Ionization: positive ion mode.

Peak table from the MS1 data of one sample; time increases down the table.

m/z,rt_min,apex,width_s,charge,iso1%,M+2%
1401.229,4.88,4.4e1,3,-,-,-
776.090,4.88,4.4e1,4,-,-,-
665.133,4.89,9.9e1,3,1,36,-
413.018,4.89,7.9e1,2,1,22,-
412.009,4.89,6.4e1,5,-,-,-
327.077,4.89,6.0e1,3,-,-,-
809.319,4.89,5.0e1,3,-,-,-
350.012,4.90,1.4e2,6,-,-,-
351.020,4.90,6.9e1,6,-,-,-
813.150,4.90,2.0e2,2,-,-,-
450.199,4.90,1.5e2,3,1,27,-
815.152,4.90,7.6e1,2,-,-,-
229.981,4.90,7.1e1,8,-,-,-
147.050,4.90,5.1e1,5,-,-,-
440.012,4.90,4.7e1,6,-,-,-
179.075,4.91,7.0e1,3,-,-,-
464.211,4.91,5.9e1,4,-,-,-
825.317,4.91,4.3e1,4,-,-,-
335.160,4.92,5.2e1,4,-,-,-
561.166,4.94,1.2e2,5,-,-,-
1046.209,4.95,8.0e1,4,-,-,-
719.100,4.96,1.3e2,5,-,-,-
251.191,4.96,5.5e1,5,-,-,-
1129.072,4.96,5.5e1,3,-,-,-
207.485,4.96,5.3e1,3,-,-,-
1073.148,4.96,4.2e1,4,-,-,-
1078.169,4.96,4.1e1,2,-,-,-
547.140,4.96,3.7e1,2,-,-,-
365.050,4.96,1.6e2,11,-,-,-
363.074,4.96,1.5e2,4,-,-,-
379.048,4.96,1.4e2,4,-,-,-
339.074,4.96,1.2e2,10,-,-,-
739.085,4.96,9.1e1,3,-,-,-
372.134,4.96,9.0e1,3,-,-,-
529.031,4.96,7.5e1,3,-,-,-
353.179,4.97,5.4e1,3,-,-,-
154.994,5.00,4.6e1,4,-,-,-
186.963,5.01,7.0e1,10,-,-,-
176.115,5.03,3.7e1,3,-,-,-
538.228,5.05,3.8e1,3,-,-,-
